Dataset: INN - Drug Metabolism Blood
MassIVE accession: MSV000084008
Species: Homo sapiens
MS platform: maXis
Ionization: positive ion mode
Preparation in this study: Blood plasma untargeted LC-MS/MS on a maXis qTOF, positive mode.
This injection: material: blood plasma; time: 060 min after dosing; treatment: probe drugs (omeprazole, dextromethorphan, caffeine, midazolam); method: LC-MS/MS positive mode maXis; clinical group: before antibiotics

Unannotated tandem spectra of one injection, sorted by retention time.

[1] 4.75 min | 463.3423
vs (>60%)	461.331
s (25-60%)	107.086	151.113	165.095	329.245	349.232	427.328	443.315	445.325	447.351

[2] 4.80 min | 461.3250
vs (>60%)	461.324
s (25-60%)	459.307
m (5-25%)	167.121	253.033	257.187	316.110	349.239	383.338	427.327	435.097

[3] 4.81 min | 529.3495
vs (>60%)	307.191
m (5-25%)	135.070	229.207	247.166	308.191	335.195	397.977	492.378	515.375	527.348

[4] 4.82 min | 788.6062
vs (>60%)	184.075
m (5-25%)	785.644	788.615
w (<5%)	116.035	186.079	329.237	522.364	547.051	725.020	786.598

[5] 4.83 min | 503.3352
vs (>60%)	503.334
s (25-60%)	283.194
m (5-25%)	297.243	321.232	337.236	483.251	489.337	501.322	501.343	501.395

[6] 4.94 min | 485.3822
vs (>60%)	467.373
s (25-60%)	155.142	263.247	281.102	291.229	305.244	405.340	450.367	467.325	483.309

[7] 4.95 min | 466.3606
vs (>60%)	411.326	429.336	447.347
s (25-60%)	395.342	413.346	428.325	431.360	448.345	463.343
m (5-25%)	383.334

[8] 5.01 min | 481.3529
vs (>60%)	481.352
m (5-25%)	98.131	247.135	247.164	275.198	340.259	342.243	465.354	479.334	479.368

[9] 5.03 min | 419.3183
vs (>60%)	419.312
s (25-60%)	359.293	383.292
m (5-25%)	158.108	189.136	191.183	261.149	303.230	355.096	401.320

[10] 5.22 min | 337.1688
vs (>60%)	337.169
m (5-25%)	170.996	174.991	189.009	215.021	225.041	228.060	243.057	283.101	335.152

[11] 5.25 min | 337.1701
vs (>60%)	337.172
m (5-25%)	99.081	167.034	170.995	185.014	189.002	191.002	207.067	225.043	244.108

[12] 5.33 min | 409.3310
vs (>60%)	409.328
m (5-25%)	124.990	184.076	252.159	253.193	279.233	353.286	373.319	392.342	407.305

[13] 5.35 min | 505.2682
vs (>60%)	503.370	503.409
s (25-60%)	281.106	503.271
m (5-25%)	175.152	279.091	283.099	285.103	407.323	505.265

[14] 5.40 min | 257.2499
vs (>60%)	257.251
m (5-25%)	83.084	85.100	89.060	95.091	98.098	109.104	135.101	173.151	208.881

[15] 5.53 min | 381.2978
vs (>60%)	381.301
m (5-25%)	155.019	174.987	184.078	197.055	212.201	229.111	279.121	343.344	359.335

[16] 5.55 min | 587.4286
vs (>60%)	587.429
s (25-60%)	585.414
m (5-25%)	279.233	299.142	305.171	309.209	339.240	361.235	507.300	551.334

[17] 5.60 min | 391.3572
vs (>60%)	391.360
m (5-25%)	109.101	115.072	119.084	123.116	152.975	163.148	191.171	249.258	389.221

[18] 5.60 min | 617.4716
vs (>60%)	615.460
s (25-60%)	617.473
m (5-25%)	335.216	337.235
w (<5%)	338.235	339.250	575.341	614.442	615.314

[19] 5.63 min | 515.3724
vs (>60%)	265.181
s (25-60%)	237.150	247.173	273.183	515.366
m (5-25%)	173.135	239.162	292.198	301.213	513.354

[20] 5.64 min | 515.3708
vs (>60%)	247.170	265.185
s (25-60%)	237.147	237.190	273.184	515.367
m (5-25%)	111.045	263.206	291.191	512.500

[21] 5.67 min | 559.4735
vs (>60%)	557.456	559.481
m (5-25%)	80.946	95.083	163.144	289.182	403.354	429.378	539.447	542.477

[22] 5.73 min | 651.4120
vs (>60%)	651.411
m (5-25%)	299.137	319.141	329.124	371.171	391.166	391.204	559.489	613.476	649.424

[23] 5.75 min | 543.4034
vs (>60%)	543.403
s (25-60%)	541.386
m (5-25%)	261.147	263.149	311.294	319.228	320.229	540.544	541.546
w (<5%)	245.160

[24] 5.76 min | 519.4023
vs (>60%)	519.403
s (25-60%)	239.165	517.388
m (5-25%)	237.145	240.168	303.228	321.238	377.272	503.401	505.424

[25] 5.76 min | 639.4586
vs (>60%)	639.458
m (5-25%)	279.227	323.105	357.202	359.216	360.223	361.237	534.298	636.471	637.442

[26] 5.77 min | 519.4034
vs (>60%)	239.164	519.404
m (5-25%)	237.147	240.168	303.234	377.268	505.426	517.391
w (<5%)	304.228	503.401

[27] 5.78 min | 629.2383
vs (>60%)	331.102
s (25-60%)	343.104	629.237
m (5-25%)	137.011	189.005	332.119	335.162	393.195	627.424	627.466

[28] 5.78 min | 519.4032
vs (>60%)	239.163	519.403
s (25-60%)	303.229
m (5-25%)	237.148	240.165	405.339	503.413	505.426	506.430	517.398

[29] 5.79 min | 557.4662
vs (>60%)	123.115	291.237	339.168	501.447	539.451	541.461
s (25-60%)	277.219	331.264	401.681	521.425

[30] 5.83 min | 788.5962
vs (>60%)	184.075
m (5-25%)	185.077	617.479	618.485
w (<5%)	124.999	619.487	785.652	786.614	786.644

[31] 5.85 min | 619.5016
vs (>60%)	617.476
m (5-25%)	337.235	339.254	616.462
w (<5%)	290.928	319.225	393.979	540.005

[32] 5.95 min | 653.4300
vs (>60%)	391.199
s (25-60%)	373.188	389.186	392.203	393.197	653.421
m (5-25%)	371.170	375.184	394.202	587.377

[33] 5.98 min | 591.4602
vs (>60%)	589.444	591.457
m (5-25%)	95.085	279.238	280.239	319.228	337.236	338.237	588.578	589.393

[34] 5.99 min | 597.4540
vs (>60%)	319.228	597.451
s (25-60%)	279.236	320.228	594.485
m (5-25%)	151.148	297.246	299.256	302.220	595.487

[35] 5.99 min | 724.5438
vs (>60%)	361.277
s (25-60%)	203.180	362.277	364.266	583.512
m (5-25%)	131.089	184.079	266.286	685.437	700.942

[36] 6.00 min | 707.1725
vs (>60%)	707.173
s (25-60%)	184.074
m (5-25%)	307.120	344.219	357.062	373.117	439.203	445.123	568.284	704.593

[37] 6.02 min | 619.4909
vs (>60%)	619.490
s (25-60%)	617.475
m (5-25%)	337.237	339.251	540.007
w (<5%)	338.246	340.255	341.204	559.513	616.464

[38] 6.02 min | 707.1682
vs (>60%)	707.166
m (5-25%)	356.074	371.098	373.105
w (<5%)	184.075	299.083	357.062	358.065	375.102	663.449

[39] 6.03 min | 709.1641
vs (>60%)	707.169
s (25-60%)	709.172
m (5-25%)	707.090
w (<5%)	184.075	356.060	372.105	495.266	644.449	667.491	707.028

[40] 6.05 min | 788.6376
vs (>60%)	184.075
m (5-25%)	185.077	619.489
w (<5%)	339.255	785.650	786.601

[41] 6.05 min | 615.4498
vs (>60%)	337.239	339.252
s (25-60%)	613.444
m (5-25%)	109.101	123.081	211.028	280.247	320.240	425.148	556.563

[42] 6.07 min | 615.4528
vs (>60%)	615.460
s (25-60%)	337.242	339.255	613.446
m (5-25%)	298.249	319.223	338.240	558.554	559.527	613.653

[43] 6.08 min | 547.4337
vs (>60%)	547.426
s (25-60%)	149.134	170.031	195.137	241.190	277.209	299.876	380.935	405.303	481.967

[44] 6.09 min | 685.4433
vs (>60%)	184.072	254.113	279.221	321.982	494.401	550.447	615.442	618.833	619.472	642.537

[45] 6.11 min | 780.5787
vs (>60%)	184.075
m (5-25%)	185.076
w (<5%)	186.078	635.547

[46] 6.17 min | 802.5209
vs (>60%)	184.075
s (25-60%)	619.473	802.531
m (5-25%)	597.482	620.477	743.467	744.443	745.478	799.660	800.652

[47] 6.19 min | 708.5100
vs (>60%)	607.400	663.447
s (25-60%)	495.265	551.331	608.401	664.461	708.509
m (5-25%)	383.144	439.212	496.262

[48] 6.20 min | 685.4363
vs (>60%)	685.434
w (<5%)	184.071	188.908	347.132	536.484	593.622	603.484	682.250	682.574	683.417

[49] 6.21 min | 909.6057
vs (>60%)	247.168
m (5-25%)	184.075	223.946	248.170	249.182	283.023	301.213	568.669	686.446	746.944

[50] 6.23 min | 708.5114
vs (>60%)	663.456
s (25-60%)	551.327	607.391	664.454	708.516
m (5-25%)	439.198	495.269	496.270	552.332	608.396

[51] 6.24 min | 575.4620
vs (>60%)	575.459
m (5-25%)	124.049	145.105	190.905	462.665	472.794	531.475	541.463	557.467	573.498

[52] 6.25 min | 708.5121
vs (>60%)	663.456
s (25-60%)	495.268	551.328	607.393	664.460	708.517
m (5-25%)	439.208	552.336	608.391	665.463

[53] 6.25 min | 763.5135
vs (>60%)	101.071
m (5-25%)	184.074	185.076	385.279	422.296	532.170	576.628	725.342	760.626	761.604

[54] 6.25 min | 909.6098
vs (>60%)	247.170
s (25-60%)	124.088
m (5-25%)	125.094	248.172	401.840	738.737	741.070	769.518	826.405	906.561

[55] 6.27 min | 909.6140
vs (>60%)	247.169
s (25-60%)	124.087
m (5-25%)	326.063	340.748	399.202	686.438	735.062	836.053	866.306	867.261

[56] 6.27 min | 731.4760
vs (>60%)	687.445
s (25-60%)	686.436
m (5-25%)	184.071	232.107	403.229	562.688	563.465	687.329	688.451	689.466

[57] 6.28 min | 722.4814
vs (>60%)	685.438
s (25-60%)	686.438
m (5-25%)	495.263	551.336	607.390	663.455	664.459
w (<5%)	608.399	665.448	685.628

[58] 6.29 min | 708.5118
vs (>60%)	663.453
s (25-60%)	495.264	551.325	607.391	664.459	708.504
m (5-25%)	496.273	552.327	608.394	665.469

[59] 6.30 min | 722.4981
vs (>60%)	685.435
s (25-60%)	686.437
m (5-25%)	361.280	607.393	663.451	664.453
w (<5%)	495.257	551.336	608.388	687.443

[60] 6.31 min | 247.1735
vs (>60%)	124.087
m (5-25%)	125.090	148.088	206.140
w (<5%)	107.969	114.091	148.069	165.117	188.056	230.898

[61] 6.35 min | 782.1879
vs (>60%)	184.074
s (25-60%)	780.553
m (5-25%)	782.191
w (<5%)	86.095	124.088	185.080	445.142	778.545	780.239	780.475

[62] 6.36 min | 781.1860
vs (>60%)	184.074	781.190
m (5-25%)	355.069	357.073	371.104	430.088
w (<5%)	185.080	297.084	372.104	373.098

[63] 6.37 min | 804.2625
vs (>60%)	184.077
s (25-60%)	802.539
m (5-25%)	173.003	273.087	459.166	619.463	620.478	635.214	743.459	744.464

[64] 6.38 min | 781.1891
vs (>60%)	184.075	781.188
m (5-25%)	225.067	355.078	357.070	371.107	372.108	373.099
w (<5%)	430.090	445.111

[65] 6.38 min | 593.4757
vs (>60%)	593.473
s (25-60%)	310.314
m (5-25%)	138.898	179.165	235.134	327.337	339.254	340.257	414.882	499.201

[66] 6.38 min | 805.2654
vs (>60%)	184.077
s (25-60%)	619.471	802.542	803.537
m (5-25%)	185.079	469.357	619.558	743.449	744.471	751.514

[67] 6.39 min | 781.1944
vs (>60%)	184.075
s (25-60%)	781.187
m (5-25%)	371.100
w (<5%)	223.063	355.075	356.070	357.068	373.101	445.120	663.446

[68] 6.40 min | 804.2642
vs (>60%)	184.075	802.536
s (25-60%)	743.467
m (5-25%)	168.080	494.908	619.461	620.474	639.329	744.462	748.546

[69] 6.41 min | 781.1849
vs (>60%)	184.075
m (5-25%)	185.078	372.101	781.178
w (<5%)	357.071	400.730	446.120	447.118	503.104	663.452

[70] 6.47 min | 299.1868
vs (>60%)	299.185
m (5-25%)	90.978	133.104	151.111	163.003	173.985	178.090	252.877	253.173	259.874

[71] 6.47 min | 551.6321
vs (>60%)	551.636
s (25-60%)	80.948	90.974	247.061	298.344	548.518
m (5-25%)	158.966	311.050	326.774	437.218

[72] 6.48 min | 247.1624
vs (>60%)	124.089
m (5-25%)	80.948	125.094	129.943
w (<5%)	149.085	163.971	181.973	190.119	206.139	247.164

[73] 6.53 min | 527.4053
vs (>60%)	190.905	527.404
m (5-25%)	125.133	255.924	268.307	268.853	328.200	395.122	447.344	458.720

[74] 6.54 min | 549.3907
vs (>60%)	549.396
s (25-60%)	208.892	216.919	224.865	242.848	320.955	381.299	435.174	459.828	546.406

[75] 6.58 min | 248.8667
vs (>60%)	124.087
s (25-60%)	125.092
m (5-25%)	107.969	148.086	247.175
w (<5%)	190.113	193.088

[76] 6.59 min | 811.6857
vs (>60%)	184.076
s (25-60%)	264.270
m (5-25%)	326.816	627.529	751.512	792.666	793.674	807.581	807.651	811.690

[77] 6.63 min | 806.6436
vs (>60%)	184.075
s (25-60%)	792.674
m (5-25%)	146.983	264.273	402.721	464.921	619.463	641.511	744.491	803.550

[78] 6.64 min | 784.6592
vs (>60%)	184.075
m (5-25%)	185.079	264.269	604.609	605.622	766.649	780.550	781.181	781.570	782.566

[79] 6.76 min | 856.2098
vs (>60%)	856.213
m (5-25%)	281.057	302.981	355.072	357.073	358.070	361.037	371.103	373.101	447.119

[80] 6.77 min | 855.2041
vs (>60%)	855.205
m (5-25%)	355.069	356.072	357.066	371.079	371.112	372.104	373.092	446.128	447.121

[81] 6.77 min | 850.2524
vs (>60%)	355.069	371.100
s (25-60%)	297.084	299.066	372.101	445.117
m (5-25%)	281.053	356.079	359.026	373.106

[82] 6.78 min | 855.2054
vs (>60%)	855.208
s (25-60%)	371.105
m (5-25%)	300.073	341.015	355.076	357.071	373.102	429.092	430.089	816.210

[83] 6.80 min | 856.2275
vs (>60%)	357.069	358.076	811.283
s (25-60%)	191.003	216.919	266.847	284.051	393.853	505.221	657.075

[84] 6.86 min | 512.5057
vs (>60%)	283.259
s (25-60%)	156.110	216.926	226.963	256.267	257.222	282.054	312.297	487.385	509.270

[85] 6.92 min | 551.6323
vs (>60%)	551.633
m (5-25%)	158.965	216.923	218.928	267.879	296.261	298.345	327.857	354.296	358.090

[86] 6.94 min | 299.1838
vs (>60%)	299.185
m (5-25%)	184.849	184.890	195.136	197.078	231.035	282.257	284.290
w (<5%)	216.921	285.145

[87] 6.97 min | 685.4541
vs (>60%)	190.902	210.078	243.950	303.929	456.235	465.986	556.014
s (25-60%)	269.904	380.776	447.893

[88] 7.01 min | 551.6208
vs (>60%)	551.629
m (5-25%)	76.043	90.980	142.937	210.889	298.347	299.346	353.794	380.975	484.963

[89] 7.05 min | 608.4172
vs (>60%)	608.418
m (5-25%)	100.014	181.125	187.992	206.896	282.106	323.119	344.769	426.840	546.004

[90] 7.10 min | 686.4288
vs (>60%)	240.042	311.931	345.217	352.840	355.050	569.376
s (25-60%)	190.907	226.944	319.218	395.240

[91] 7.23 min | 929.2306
vs (>60%)	283.061	300.064	355.075	356.074	371.104	372.106	429.095	430.103	445.109	448.106

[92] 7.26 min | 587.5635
vs (>60%)	248.867	352.902	585.427
s (25-60%)	204.096	284.912	427.035	454.942	470.966	491.827	585.785

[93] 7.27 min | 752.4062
vs (>60%)	709.381	710.388
s (25-60%)	711.378	712.384
m (5-25%)	407.324	539.940	585.244	609.525	748.538	750.412

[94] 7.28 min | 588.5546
vs (>60%)	588.554
m (5-25%)	80.945	82.945	175.035	216.926	399.253	449.423	453.264	511.370	528.363

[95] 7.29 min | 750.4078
vs (>60%)	709.380
s (25-60%)	710.389	711.381	712.388
m (5-25%)	190.894	232.900	465.778	685.376	693.343	748.521

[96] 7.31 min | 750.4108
vs (>60%)	709.377
s (25-60%)	710.390	711.375	712.376
m (5-25%)	216.923	266.858	343.874	637.230	694.350	713.388

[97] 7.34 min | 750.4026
vs (>60%)	709.382
s (25-60%)	710.383	711.382
m (5-25%)	80.949	359.280	489.232	693.355	694.341	695.353	712.384

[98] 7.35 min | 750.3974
vs (>60%)	709.378	710.383	711.379
m (5-25%)	120.971	472.156	631.429	694.352	695.342	712.395	748.513

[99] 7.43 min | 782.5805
vs (>60%)	184.076
s (25-60%)	782.575
m (5-25%)	86.097	216.922	226.953	779.529	780.551
w (<5%)	124.997	170.004	478.855

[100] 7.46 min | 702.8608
vs (>60%)	184.075	226.952	430.916
s (25-60%)	158.965
m (5-25%)	185.078	227.954	362.920	498.896	566.885	570.411
